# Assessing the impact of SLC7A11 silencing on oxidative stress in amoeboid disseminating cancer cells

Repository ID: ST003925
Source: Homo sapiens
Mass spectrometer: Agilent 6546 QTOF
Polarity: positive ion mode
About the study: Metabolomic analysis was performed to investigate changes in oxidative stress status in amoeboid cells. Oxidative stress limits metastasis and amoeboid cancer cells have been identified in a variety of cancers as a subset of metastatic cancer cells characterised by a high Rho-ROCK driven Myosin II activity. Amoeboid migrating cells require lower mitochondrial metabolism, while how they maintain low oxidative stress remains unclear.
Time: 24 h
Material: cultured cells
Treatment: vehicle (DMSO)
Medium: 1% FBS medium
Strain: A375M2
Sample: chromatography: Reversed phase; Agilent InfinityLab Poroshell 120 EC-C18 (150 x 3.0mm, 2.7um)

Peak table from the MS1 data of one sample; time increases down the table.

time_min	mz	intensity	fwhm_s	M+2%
0.60	396.883	5.4e3	17	-
0.62	198.917	1.8e4	26	-
0.62	228.922	1.5e4	22	-
0.62	420.854	1.3e4	27	-
0.62	574.833	1.2e4	32	-
0.62	296.915	7.0e3	26	-
0.62	286.912	6.2e3	26	-
0.62	307.883	5.8e3	18	-
0.62	396.897	5.4e3	12	-
0.63	398.872	2.7e4	27	-
0.63	207.922	1.6e4	23	-
0.63	358.880	1.1e4	21	-
0.63	239.965	1.1e4	45	-
0.65	414.838	3.2e4	26	-
0.65	200.928	3.1e4	27	-
0.65	214.926	1.9e4	32	-
0.67	766.762	8.0e3	38	-
0.67	402.858	5.9e3	31	-
0.68	596.814	6.0e3	34	-
0.68	182.917	5.8e3	21	-
0.70	750.799	7.0e3	12	-
0.72	788.742	7.2e3	29	-
0.72	295.904	5.3e3	21	-
0.75	434.842	1.1e4	40	-
0.75	594.824	5.3e3	24	-
0.78	443.790	7.8e3	30	-
0.78	626.769	6.9e3	40	-
0.80	394.850	5.9e3	24	-
0.82	427.825	1.0e4	34	-
0.82	632.786	7.3e3	19	-
0.85	196.915	1.5e4	33	-
0.85	123.054	5.2e3	27	-
0.88	619.753	7.2e3	33	-
0.88	410.816	6.9e3	35	-
0.88	181.930	5.4e3	29	-
0.90	412.860	3.3e4	38	-
0.90	202.923	1.1e4	43	-
0.90	802.732	6.5e3	23	-
0.90	197.923	5.9e3	13	-
0.92	394.849	6.3e3	20	-
